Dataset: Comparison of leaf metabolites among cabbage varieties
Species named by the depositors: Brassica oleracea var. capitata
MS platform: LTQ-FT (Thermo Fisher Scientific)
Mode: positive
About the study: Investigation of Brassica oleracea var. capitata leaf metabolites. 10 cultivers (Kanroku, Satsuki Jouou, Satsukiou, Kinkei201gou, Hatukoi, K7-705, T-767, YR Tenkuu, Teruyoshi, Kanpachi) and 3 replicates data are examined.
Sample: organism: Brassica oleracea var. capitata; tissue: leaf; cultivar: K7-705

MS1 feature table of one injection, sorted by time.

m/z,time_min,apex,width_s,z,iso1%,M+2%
309.997,30.30,1.7e4,35,-,-,-
381.035,30.33,3.4e4,27,-,-,-
308.000,30.33,2.0e4,55,-,-,-
249.206,30.33,2.0e4,7,-,-,-
382.029,30.39,2.5e4,14,-,-,-
610.274,30.42,2.1e4,14,-,-,-
1104.705,30.42,1.2e4,53,-,-,-
493.117,30.42,9.5e3,27,-,-,-
142.097,30.47,1.2e4,39,-,-,-
626.279,30.47,9.8e3,38,-,-,-
811.876,30.47,8.8e3,50,-,-,-
378.040,30.53,4.8e4,8,-,-,-
198.185,30.53,1.2e4,48,-,-,-
380.038,30.56,1.4e4,17,-,-,-
241.074,30.56,1.2e4,16,-,-,-
819.415,30.59,1.0e4,28,-,-,-
704.522,30.59,9.1e3,11,-,-,-
812.418,30.62,1.2e4,14,-,-,-
612.289,30.62,1.2e4,24,-,-,-
315.093,30.62,1.0e4,14,-,-,-
223.584,30.62,9.8e3,30,-,-,-
685.451,30.62,8.0e3,22,-,-,-
541.615,30.62,7.9e3,15,-,-,-
608.267,30.65,1.1e4,38,-,-,-
579.269,30.65,8.4e3,17,-,-,-
382.029,30.70,2.8e4,30,-,-,-
381.035,30.73,3.4e4,12,-,-,-
224.185,30.73,2.0e4,27,-,-,-
378.040,30.76,4.7e4,8,-,-,-
267.236,30.76,1.2e4,44,-,-,-
1119.767,30.76,9.1e3,41,-,-,-
1118.647,30.79,2.4e4,459,-,-,-
1123.607,30.79,1.4e4,34,-,-,-
1146.752,30.79,1.3e4,17,-,-,-
1495.713,30.84,1.6e4,30,-,-,-
241.074,30.87,1.3e4,12,-,-,-
198.185,30.87,1.2e4,22,-,-,-
381.035,30.90,3.1e4,17,-,-,-
551.351,30.90,2.8e4,20,-,-,-
223.588,30.93,1.1e4,12,-,-,-
223.580,30.93,9.8e3,17,-,-,-
309.997,30.96,1.8e4,37,-,-,-
811.904,30.96,1.2e4,29,-,-,-
244.191,30.99,4.8e4,8,-,-,-
657.265,30.99,8.2e3,56,-,-,-
810.398,31.02,5.9e4,34,-,-,-
142.097,31.02,1.2e4,21,-,-,-
1118.793,31.02,1.1e4,28,-,-,-
381.035,31.10,3.3e4,16,1,26,-
382.029,31.16,2.7e4,18,-,-,-
1123.718,31.19,1.1e4,35,-,-,-
378.039,31.22,5.3e4,24,-,-,-
308.000,31.22,1.9e4,21,-,-,-
377.046,31.22,1.3e4,25,-,-,-
545.944,31.22,1.1e4,14,-,-,-
834.407,31.22,8.9e3,81,-,-,-
707.464,31.25,1.8e4,11,-,-,-
1119.766,31.28,9.0e3,43,-,-,-
224.185,31.31,1.8e4,62,-,-,-
249.206,31.34,2.1e4,41,-,-,-
540.928,31.34,8.5e3,52,-,-,-
376.042,31.37,4.8e4,20,-,-,-
381.035,31.37,3.5e4,9,-,-,-
495.113,31.40,1.2e4,48,-,-,-
380.038,31.43,2.0e4,15,-,-,-
1147.754,31.43,1.3e4,20,-,-,-
1495.714,31.46,1.5e4,60,-,-,-
712.500,31.46,9.8e3,7,-,-,-
1101.735,31.49,9.1e3,29,-,-,-
611.216,31.49,7.7e3,24,-,-,-
382.029,31.52,2.5e4,27,-,-,-
309.997,31.52,1.2e4,11,-,-,-
142.097,31.52,1.2e4,26,-,-,-
381.035,31.55,3.3e4,13,-,-,-
379.043,31.55,1.0e4,33,-,-,-
469.347,31.55,8.9e3,37,-,-,-
381.035,31.68,3.4e4,9,-,-,-
812.421,31.68,1.2e4,9,-,-,-
835.534,31.71,1.4e4,93,-,-,-
657.265,31.71,9.3e3,22,-,-,-
315.093,31.74,1.3e4,24,-,-,-
1147.755,31.77,8.8e3,9,-,-,-
236.186,31.80,1.2e4,9,-,-,-
377.047,31.80,8.4e3,46,-,-,-
1121.731,31.83,2.0e4,68,-,-,-
612.289,31.83,8.8e3,66,-,-,-
308.000,31.86,2.2e4,26,-,-,-
1124.724,31.86,7.7e3,22,-,-,-
382.029,31.89,2.5e4,24,-,-,-
493.117,31.89,1.7e4,72,-,-,-
610.305,31.89,1.3e4,15,-,-,-
267.235,31.89,1.0e4,11,-,-,-
695.465,31.89,8.7e3,29,-,-,-
469.339,31.92,1.0e4,55,-,-,-
1119.767,31.92,8.5e3,24,-,-,-
810.437,31.95,1.7e4,178,-,-,-
224.186,31.95,1.6e4,20,-,-,-
812.419,31.95,1.3e4,22,-,-,-
610.296,31.95,1.1e4,16,-,-,-
249.206,31.98,2.0e4,22,-,-,-
843.454,31.98,1.6e4,37,1,55,-
266.232,32.01,5.8e4,130,-,-,-
1104.706,32.01,1.1e4,46,-,-,-
241.074,32.01,1.0e4,51,-,-,-
685.450,32.01,9.0e3,48,-,-,-
308.000,32.04,1.6e4,13,-,-,-
495.176,32.04,1.2e4,9,-,-,-
609.291,32.07,4.6e4,92,-,-,-
381.035,32.07,3.0e4,8,-,-,-
391.284,32.10,1.2e4,50,-,-,-
818.396,32.10,8.3e3,13,-,-,-
811.401,32.14,2.3e4,59,-,-,-
810.955,32.17,1.1e4,68,-,-,-
381.035,32.23,3.2e4,35,-,-,-
1495.703,32.23,1.6e4,40,-,-,-
540.927,32.23,1.0e4,48,-,-,-
309.997,32.26,1.7e4,37,-,-,-
199.029,32.26,1.1e4,20,-,-,-
308.000,32.29,1.8e4,29,-,-,-
198.185,32.32,1.3e4,26,-,-,-
223.588,32.32,9.7e3,40,-,-,-
727.330,32.32,8.1e3,20,-,-,-
239.212,32.35,9.2e3,63,-,-,-
380.037,32.38,1.9e4,55,-,-,-
315.093,32.41,1.2e4,35,-,-,-
541.281,32.44,2.6e4,81,-,-,-
235.184,32.44,1.9e4,9,-,-,-
382.029,32.47,2.5e4,31,-,-,-
142.097,32.47,9.3e3,29,-,-,-
223.586,32.53,1.1e4,72,-,-,-
695.463,32.53,9.9e3,13,-,-,-
493.117,32.57,1.6e4,55,-,-,-
377.047,32.60,8.4e3,9,-,-,-
324.207,32.63,1.1e4,11,-,-,-
249.206,32.66,2.1e4,59,-,-,-
551.852,32.72,2.1e4,15,-,-,-
1123.718,32.72,1.2e4,28,-,-,-
469.348,32.72,1.1e4,37,-,-,-
1120.728,32.75,5.5e4,711,-,-,-
1126.687,32.75,9.9e3,150,-,-,-
198.185,32.75,8.7e3,18,-,-,-
235.185,32.81,8.2e3,33,-,-,-
266.232,32.90,5.6e4,24,-,-,-
611.276,32.90,9.9e3,18,-,-,-
315.093,32.93,1.1e4,26,-,-,-
1102.619,32.93,1.0e4,109,-,-,-
811.459,32.93,9.1e3,18,-,-,-
608.267,32.99,1.2e4,33,-,-,-
142.097,32.99,8.0e3,9,-,-,-
376.042,33.05,4.8e4,51,-,-,-
540.928,33.05,8.6e3,11,-,-,-
235.173,33.05,8.3e3,17,-,-,-
380.022,33.08,2.4e4,310,-,-,-
1126.687,33.08,1.1e4,82,-,-,-
379.029,33.11,1.3e4,22,-,-,-
309.997,33.15,1.2e4,18,-,-,-
812.419,33.15,1.2e4,96,-,-,-
142.097,33.27,1.1e4,17,-,-,-
308.000,33.30,2.0e4,26,-,-,-
223.589,33.33,9.3e3,20,-,-,-
551.351,33.40,3.5e4,21,-,-,-
224.185,33.40,1.5e4,13,-,-,-
309.997,33.43,1.3e4,17,-,-,-
626.278,33.43,9.0e3,17,-,-,-
1119.765,33.43,8.8e3,43,-,-,-
376.021,33.43,8.2e3,34,-,-,-
811.901,33.46,1.1e4,11,-,-,-
241.074,33.46,1.0e4,50,-,-,-
541.615,33.46,8.3e3,17,-,-,-
559.340,33.46,8.0e3,28,-,-,-
1119.650,33.49,1.6e4,122,-,-,-
1146.752,33.49,1.3e4,26,-,-,-
382.029,33.52,2.4e4,45,-,-,-
540.927,33.52,8.7e3,24,-,-,-
540.956,33.55,7.9e3,15,-,-,-
552.355,33.58,1.2e4,6,-,-,-
381.035,33.61,3.7e4,24,-,-,-
308.000,33.61,1.9e4,24,-,-,-
1101.619,33.61,1.5e4,157,-,-,-
304.284,33.64,2.1e4,9,-,-,-
224.185,33.64,1.6e4,13,-,-,-
540.603,33.64,9.9e3,9,-,-,-
726.345,33.64,9.8e3,45,-,-,-
540.593,33.64,9.7e3,83,-,-,-
541.281,33.67,2.7e4,33,-,-,-
315.093,33.67,1.6e4,46,-,-,-
612.208,33.70,2.4e4,160,-,-,-
241.074,33.70,1.1e4,41,-,-,-
391.284,33.70,9.6e3,56,-,-,-
266.232,33.74,5.9e4,109,-,-,-
608.267,33.74,1.1e4,11,-,-,-
1104.704,33.74,1.0e4,33,-,-,-
1120.657,33.77,8.1e3,29,-,-,-
236.182,33.80,2.8e4,37,-,-,-
309.997,33.80,1.9e4,33,-,-,-
316.282,33.83,3.4e4,7,-,-,-
316.278,33.83,2.4e4,7,-,-,-
811.901,33.86,1.1e4,67,-,-,-
836.537,33.86,8.4e3,18,-,-,-
727.510,33.89,1.2e4,20,-,-,-
573.487,33.89,1.2e4,82,-,-,-
376.043,33.92,4.6e4,9,-,-,-
382.029,33.92,2.5e4,13,-,-,-
224.185,33.92,1.7e4,15,-,-,-
198.185,33.92,1.4e4,89,-,-,-
541.281,33.95,2.9e4,22,-,-,-
641.270,33.95,1.7e4,15,-,-,-
495.114,33.95,1.7e4,35,-,-,-
728.366,33.95,1.1e4,41,-,-,-
239.212,33.95,1.1e4,28,-,-,-
469.339,33.95,9.2e3,72,-,-,-
249.206,33.98,2.4e4,37,-,-,-
315.092,34.01,8.5e3,13,-,-,-
626.278,34.07,1.2e4,11,-,-,-
1102.769,34.07,8.4e3,13,-,-,-
609.291,34.10,4.5e4,83,-,-,-
382.029,34.10,2.5e4,24,-,-,-
308.000,34.10,2.0e4,39,-,-,-
224.185,34.10,1.6e4,11,-,-,-
377.046,34.10,1.0e4,37,-,-,-
1118.764,34.14,1.4e4,65,1,59,-
235.173,34.14,9.3e3,57,-,-,-
726.377,34.14,9.2e3,56,-,-,-
612.289,34.17,1.3e4,122,-,-,-
249.206,34.20,2.3e4,22,-,-,-
810.954,34.20,8.0e3,34,-,-,-
545.943,34.23,1.3e4,48,3,110,-
1124.723,34.23,1.0e4,50,-,-,-
687.485,34.23,8.9e3,19,-,-,-
324.207,34.23,8.6e3,24,-,-,-
1102.621,34.29,9.7e3,39,-,-,-
224.185,34.35,1.4e4,18,-,-,-
834.521,34.35,8.8e3,37,-,-,-
1101.765,34.35,8.6e3,24,-,-,-
540.604,34.38,1.7e4,13,-,-,-
309.997,34.42,1.8e4,22,-,-,-
626.278,34.45,9.4e3,19,-,-,-
223.592,34.48,1.3e4,22,-,-,-
381.035,34.51,3.2e4,11,-,-,-
726.325,34.51,1.5e4,94,-,-,-
378.018,34.51,8.7e3,39,-,-,-
249.206,34.57,2.3e4,17,-,-,-
380.041,34.57,1.3e4,28,-,-,-
1147.755,34.57,1.1e4,17,-,-,-
709.446,34.57,1.0e4,20,-,-,-
380.037,34.60,2.0e4,26,-,-,-
379.044,34.60,8.7e3,35,-,-,-
685.467,34.60,8.3e3,35,-,-,-
309.997,34.63,1.8e4,29,-,-,-
224.185,34.63,1.7e4,18,-,-,-
686.454,34.63,8.0e3,51,-,-,-
315.093,34.66,1.7e4,55,-,-,-
376.043,34.69,5.6e4,28,1,18,-
381.035,34.69,4.2e4,18,-,-,-
551.351,34.69,3.4e4,11,-,-,-
1102.741,34.69,9.5e3,17,-,-,-
266.232,34.72,4.3e4,15,-,-,-
228.195,34.72,2.6e4,6,-,-,-
1119.655,34.75,1.4e4,18,-,-,-
241.074,34.75,1.2e4,31,-,-,-
640.286,34.78,1.0e4,28,-,-,-
657.266,34.78,9.1e3,20,-,-,-
1123.752,34.82,7.8e3,44,-,-,-
228.192,34.85,9.1e3,16,-,-,-
1101.736,34.91,1.2e4,15,-,-,-
266.232,34.94,4.6e4,40,-,-,-
249.206,34.94,2.1e4,13,-,-,-
729.526,34.94,1.2e4,53,-,-,-
575.503,34.94,1.0e4,18,-,-,-
228.196,34.97,5.2e4,7,-,-,-
302.269,34.97,2.8e4,7,-,-,-
632.364,34.97,1.5e4,27,-,-,-
726.344,34.97,9.9e3,9,-,-,-
726.377,34.97,9.7e3,26,-,-,-
318.299,35.00,5.8e4,7,-,-,-
608.267,35.00,1.4e4,72,-,-,-
469.339,35.00,8.8e3,33,-,-,-
713.512,35.03,1.3e4,18,-,-,-
728.366,35.03,9.8e3,37,-,-,-
376.043,35.06,5.5e4,9,-,-,-
852.560,35.06,8.2e3,13,-,-,-
597.327,35.09,9.4e3,18,-,-,-
378.018,35.09,8.5e3,29,-,-,-
343.266,35.12,9.5e3,20,-,-,-
381.035,35.15,3.8e4,9,-,-,-
382.029,35.15,2.8e4,15,-,-,-
612.289,35.15,1.0e4,26,-,-,-
1132.739,35.18,2.5e4,143,-,-,-
1118.794,35.18,8.8e3,9,-,-,-
376.021,35.18,8.7e3,43,-,-,-
236.177,35.21,9.4e3,80,-,-,-
315.093,35.24,1.6e4,28,-,-,-
1124.722,35.24,1.4e4,13,-,-,-
1147.758,35.24,1.0e4,41,-,-,-
267.236,35.24,8.3e3,33,-,-,-
223.596,35.27,8.2e3,18,-,-,-
308.000,35.30,2.2e4,64,-,-,-
249.206,35.30,2.2e4,26,-,-,-
241.074,35.30,1.3e4,31,-,-,-
198.185,35.30,1.2e4,90,-,-,-
324.207,35.30,9.4e3,17,-,-,-
697.481,35.30,8.6e3,20,-,-,-
540.593,35.39,1.2e4,90,-,-,-
142.097,35.39,9.7e3,26,-,-,-
709.467,35.43,7.9e3,15,-,-,-
703.510,35.49,2.2e4,89,-,-,-
811.901,35.49,1.1e4,22,-,-,-
1120.660,35.52,8.6e3,49,-,-,-
609.237,35.55,1.1e4,101,-,-,-
541.281,35.58,3.9e4,67,-,-,-
382.029,35.58,2.4e4,24,-,-,-
699.496,35.61,1.1e4,37,-,-,-
711.464,35.61,8.4e3,41,-,-,-
551.351,35.68,3.1e4,26,-,-,-
545.944,35.68,1.4e4,30,-,-,-
1124.723,35.68,9.2e3,11,-,-,-
709.446,35.68,8.8e3,53,-,-,-
709.467,35.68,8.4e3,13,-,-,-
324.207,35.68,8.0e3,40,-,-,-
142.097,35.71,9.6e3,15,-,-,-
540.600,35.71,8.6e3,7,-,-,-
1125.619,35.71,8.0e3,15,-,-,-
315.093,35.74,1.9e4,17,-,-,-
469.361,35.74,8.7e3,24,-,-,-
249.206,35.77,2.5e4,34,-,-,-
688.499,35.77,1.9e4,91,-,-,-
725.496,35.77,1.4e4,19,-,-,-
707.432,35.77,8.6e3,34,-,-,-
389.112,35.77,8.4e3,34,-,-,-
381.035,35.80,3.8e4,37,-,-,-
300.289,35.80,1.3e4,7,-,-,-
852.560,35.80,1.1e4,51,-,-,-
640.287,35.80,1.1e4,40,-,-,-
380.038,35.83,2.3e4,28,-,-,-
315.093,35.83,2.1e4,14,-,-,-
224.185,35.83,1.4e4,17,-,-,-
747.517,35.86,8.2e3,19,-,-,-
309.997,35.89,1.9e4,77,-,-,-
376.021,35.89,1.4e4,32,-,-,-
685.495,35.89,1.0e4,68,-,-,-
381.035,35.92,3.6e4,8,-,-,-
685.467,35.92,1.2e4,19,-,-,-
198.185,35.92,1.2e4,30,-,-,-
1118.792,35.92,1.1e4,32,-,-,-
554.175,35.92,1.0e4,19,-,-,-
1123.749,35.92,8.3e3,47,-,-,-
515.321,35.96,4.9e4,10,-,-,-
677.344,35.96,4.7e4,10,-,-,-
497.311,35.96,3.2e4,8,-,-,-
1133.742,35.96,1.8e4,87,-,-,-
1104.706,35.99,1.6e4,52,-,-,-
266.233,36.02,5.6e4,10,-,-,-
810.956,36.02,8.4e3,38,-,-,-
712.488,36.02,8.3e3,23,-,-,-
1118.764,36.06,1.4e4,44,1,94,-
376.022,36.06,1.1e4,14,-,-,-
382.029,36.09,2.5e4,8,-,-,-
610.296,36.09,1.5e4,27,-,-,-
1141.657,36.09,1.5e4,78,-,-,-
1146.754,36.09,1.4e4,109,-,-,-
224.186,36.12,1.2e4,9,-,-,-
611.262,36.12,1.1e4,35,-,-,-
612.288,36.12,1.0e4,43,-,-,-
469.339,36.12,8.0e3,16,-,-,-
1102.771,36.15,9.3e3,29,-,-,-
811.402,36.18,2.6e4,35,-,-,-
725.494,36.21,1.3e4,24,-,-,-
540.603,36.21,1.3e4,25,-,-,-
1147.755,36.21,1.2e4,28,-,-,-
315.093,36.24,1.8e4,19,-,-,-
235.185,36.24,7.9e3,77,-,-,-
728.522,36.27,2.3e4,109,1,51,-
836.538,36.31,1.6e4,49,-,-,-
671.464,36.31,1.5e4,47,-,-,-
224.185,36.31,1.2e4,16,-,-,-
1101.766,36.31,8.1e3,111,-,-,-
711.483,36.31,8.1e3,44,-,-,-
309.997,36.34,1.6e4,15,-,-,-
469.340,36.34,1.0e4,15,-,-,-
382.029,36.37,2.8e4,16,-,-,-
540.927,36.37,1.1e4,39,-,-,-
745.503,36.37,8.2e3,18,-,-,-
376.042,36.39,5.5e4,26,-,-,-
573.487,36.39,2.0e4,54,-,-,-
764.193,36.39,1.3e4,10,-,-,-
540.621,36.39,1.1e4,38,-,-,-
1118.792,36.39,8.6e3,12,-,-,-
418.222,36.42,3.9e4,9,-,-,-
432.238,36.42,3.8e4,11,-,-,-
762.172,36.42,2.0e4,10,-,-,-
699.496,36.42,1.2e4,36,-,-,-
280.248,36.42,1.2e4,11,-,-,-
995.391,36.42,9.8e3,9,-,-,-
710.484,36.45,3.4e4,74,-,-,-
790.340,36.45,2.3e4,8,-,-,-
380.038,36.45,1.6e4,32,-,-,-
224.186,36.45,1.1e4,8,-,-,-
608.268,36.45,1.1e4,24,-,-,-
198.185,36.45,9.5e3,11,-,-,-
702.507,36.48,5.6e4,201,-,-,-
